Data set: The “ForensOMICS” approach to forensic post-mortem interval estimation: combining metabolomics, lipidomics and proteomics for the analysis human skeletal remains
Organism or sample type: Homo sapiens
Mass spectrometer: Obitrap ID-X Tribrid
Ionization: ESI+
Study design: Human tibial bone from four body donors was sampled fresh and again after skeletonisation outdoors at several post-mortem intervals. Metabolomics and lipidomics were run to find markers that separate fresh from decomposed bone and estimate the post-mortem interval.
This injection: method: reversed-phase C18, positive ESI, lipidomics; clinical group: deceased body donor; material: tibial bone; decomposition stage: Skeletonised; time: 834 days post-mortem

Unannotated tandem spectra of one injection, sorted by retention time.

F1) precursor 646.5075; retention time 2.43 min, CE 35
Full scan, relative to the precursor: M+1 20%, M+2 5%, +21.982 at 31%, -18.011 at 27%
89.0595	55
133.0858	35
345.2381	988
346.2416	999

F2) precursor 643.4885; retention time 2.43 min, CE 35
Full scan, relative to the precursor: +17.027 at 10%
343.2224	999
345.2378	48

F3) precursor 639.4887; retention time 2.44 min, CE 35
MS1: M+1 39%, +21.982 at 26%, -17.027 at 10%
321.2102	759
339.2211	999
357.2318	359
362.2370	27
380.2486	23
399.2788	24
639.4877	765

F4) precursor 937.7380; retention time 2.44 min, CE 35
321.2099	55
337.2049	723
339.2203	62
355.2158	698
373.2270	35
378.2331	53
397.2643	30
637.4713	999
890.6495	21

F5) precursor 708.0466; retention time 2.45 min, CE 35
86.0605	700
89.0602	999
92.0508	779
116.9479	814
123.8914	826
126.1331	749
154.1074	730
240.8005	880
299.9851	718
330.3974	841
336.2922	738
375.4191	744
407.3306	881
458.9477	791
498.8828	847
706.1362	738

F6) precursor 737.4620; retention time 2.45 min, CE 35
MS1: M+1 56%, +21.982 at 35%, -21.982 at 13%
321.2103	742
339.2213	999
357.2318	386
362.2375	23
380.2480	34
419.1801	37
437.1942	199
455.2037	22
639.4876	919

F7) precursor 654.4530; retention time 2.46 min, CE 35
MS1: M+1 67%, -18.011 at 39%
88.1133	60
100.8646	67
154.9789	62
198.0673	65
216.1231	65
224.0496	73
238.0639	80
252.0797	80
330.6689	65
336.1753	999
336.2912	139
337.1822	143
520.9643	65
540.3474	82
541.3221	121
618.4313	307

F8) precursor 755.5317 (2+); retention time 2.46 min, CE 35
133.0858	999
173.4571	524
173.4668	209
175.0965	116
177.1120	482
199.1251	82
221.1383	258
243.1516	85
265.1650	96
309.1906	82
313.3102	200
357.3376	160
389.2317	98
642.4476	80
747.5201	89
755.5261	464
1004.6179	81
1272.8933	101

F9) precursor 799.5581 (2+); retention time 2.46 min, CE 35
133.0858	999
147.3315	93
147.3513	107
147.3613	195
147.3709	80
173.4561	233
173.4656	235
177.1120	350
221.1381	208
313.3103	244
353.2167	108
357.3363	144
1049.6520	90
1136.6980	94
1273.8921	74
1317.9237	97
1405.9670	90
1562.7987	92

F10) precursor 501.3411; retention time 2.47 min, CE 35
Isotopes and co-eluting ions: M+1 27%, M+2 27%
75.9005	31
85.8898	30
85.9461	30
100.8719	30
105.8670	26
107.1243	30
117.0995	27
181.9130	31
381.0425	26
437.7504	28
443.3352	82
465.7197	29
469.5163	28
501.3404	999

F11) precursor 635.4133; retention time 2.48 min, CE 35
86.0963	199
156.8815	64
245.1858	66
252.8134	66
262.7500	58
353.3162	251
397.4058	65
607.2275	66
635.4164	999

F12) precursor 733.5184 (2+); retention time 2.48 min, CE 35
133.0858	999
134.0893	123
155.0989	87
173.4574	465
173.4667	167
177.1121	336
221.1386	135
222.1413	78
313.3101	95
336.2913	102
357.3369	97
464.3459	74
535.3845	73
725.5067	143
726.0105	88
856.5261	68
1186.8400	79
1414.9316	70

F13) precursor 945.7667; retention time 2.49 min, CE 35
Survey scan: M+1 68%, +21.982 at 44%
133.0858	23
343.2215	36
344.2259	43
345.2379	999
645.4922	102

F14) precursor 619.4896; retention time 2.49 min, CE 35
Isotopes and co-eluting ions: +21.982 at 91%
321.2401	999
331.3146	34
543.4908	72
558.3043	27
601.4751	28
615.8311	26
619.4815	145

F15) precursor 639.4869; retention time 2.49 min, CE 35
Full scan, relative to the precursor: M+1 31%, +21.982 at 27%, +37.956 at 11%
321.2101	758
339.2211	999
357.2316	344
362.2370	30
399.2788	20
639.4879	784

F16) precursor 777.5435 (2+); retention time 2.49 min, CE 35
133.0857	761
133.6637	124
173.4573	999
173.4666	379
177.1122	335
248.8136	134
284.7483	132
354.1721	127
370.1456	117
384.2421	142
425.4014	128
623.9540	158
723.7051	149
939.0057	160
1277.9913	158
1461.1898	155

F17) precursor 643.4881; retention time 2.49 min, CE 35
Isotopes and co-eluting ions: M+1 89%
343.2223	999
345.2376	41

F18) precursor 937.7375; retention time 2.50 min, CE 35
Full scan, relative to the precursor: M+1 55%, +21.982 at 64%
94.9715	21
134.9637	29
138.9460	31
145.0718	36
148.0263	36
192.8903	37
263.8021	51
301.9759	41
337.2051	317
339.2214	85
355.2164	892
360.9366	45
373.2264	80
378.2325	115
397.2654	73
411.1684	42
626.5931	49
637.4719	999

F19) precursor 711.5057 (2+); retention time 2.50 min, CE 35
133.0858	999
173.4606	221
177.1121	508
199.1246	70
221.1384	238
265.1644	91
309.1910	82
313.3102	166
357.3363	145
397.2435	79
703.4937	89
711.4994	194
872.5368	82
961.5936	66
1092.6779	66
1096.7936	73
1184.8414	107
1228.8729	86

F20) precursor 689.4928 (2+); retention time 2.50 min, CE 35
133.0857	999
134.0892	216
147.3424	174
147.3522	214
147.3625	398
147.3720	159
173.4548	211
173.4641	629
177.1119	534
184.0737	195
199.1259	169
221.1389	214
626.4202	206
681.9794	296
691.4104	168
691.5184	180
1098.8010	199
1186.8527	171

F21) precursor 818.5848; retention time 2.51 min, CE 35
98.0633	590
114.8794	589
117.8677	613
137.0482	619
140.1552	687
144.1337	680
176.9490	683
182.2114	841
193.1849	929
286.8634	860
371.3717	895
426.4584	905
449.0320	946
631.5501	931
672.5001	999
688.5742	907
710.0003	855
789.8637	904

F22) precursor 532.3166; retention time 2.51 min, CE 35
89.0596	999
121.0648	587
133.0863	418
277.2157	860
403.2327	910
475.7983	382
515.3576	728

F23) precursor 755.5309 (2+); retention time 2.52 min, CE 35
133.0855	999
134.0888	133
173.4589	683
173.4680	89
175.0954	107
177.1117	417
178.1154	123
199.1250	166
221.1378	270
221.6394	91
283.1750	113
313.3093	106
357.3358	97
654.4554	120
1005.6228	86
1141.8132	75
1229.8716	73
1273.8959	82

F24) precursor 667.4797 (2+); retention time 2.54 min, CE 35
133.0858	839
173.4626	999
177.1123	488
195.5272	84
221.1386	242
265.1641	97
279.5045	131
313.3093	133
343.1436	91
354.0494	88
360.2303	86
397.2451	105
519.2506	81
667.4810	144
746.9810	94
754.2470	85
901.6669	99
932.4897	85

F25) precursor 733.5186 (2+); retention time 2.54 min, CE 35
130.6499	72
133.0858	669
139.9126	77
153.5261	75
173.4614	999
177.1120	270
199.1262	152
214.5352	88
221.1386	312
267.1781	91
313.3108	197
351.9047	90
357.3371	104
440.0804	95
448.6637	86
1063.5630	105
1264.0580	98
1311.7037	108

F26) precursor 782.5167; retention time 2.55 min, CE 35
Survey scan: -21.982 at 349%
86.9478	16
114.1564	15
122.1183	14
171.0527	16
192.9435	17
257.2379	21
263.9007	18
319.1743	21
341.7206	18
366.3252	19
376.1953	37
482.1547	29
626.4258	94
683.4487	73
782.5159	999

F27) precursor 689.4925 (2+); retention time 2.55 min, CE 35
133.0858	999
134.0891	120
173.4552	410
173.4646	851
177.1122	391
184.0729	111
199.1249	161
221.1383	244
314.3139	120
357.3309	117
536.1627	112
601.9459	121
681.4807	141
725.7864	144
904.5268	118
967.9697	113
998.6141	135
1056.7029	113

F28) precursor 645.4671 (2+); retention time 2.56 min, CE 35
117.0908	141
133.0858	999
134.0893	76
173.4580	366
173.4671	78
177.1122	500
199.1256	145
221.1384	324
265.1648	95
313.3102	197
353.2182	96
357.3369	145
636.9510	77
784.4899	77
872.5399	132
920.6841	80
1052.7648	88
1096.7941	94

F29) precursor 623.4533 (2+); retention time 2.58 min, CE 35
117.0910	119
133.0858	999
134.0893	159
173.4627	245
177.1121	494
199.1252	98
221.1383	190
221.6403	87
283.1756	105
313.3103	72
353.2174	81
357.3377	97
615.4423	76
615.9381	68
741.4719	67
829.5109	76
921.6857	82
1053.7701	124

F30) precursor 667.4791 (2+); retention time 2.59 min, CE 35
133.0858	854
134.0891	103
173.4606	999
177.1120	462
199.1252	155
221.1382	240
243.1516	110
265.1641	144
313.3098	237
357.3372	156
359.9833	91
659.4666	116
844.3591	87
855.5186	102
891.4434	104
943.5765	94
964.7094	140
972.5146	88
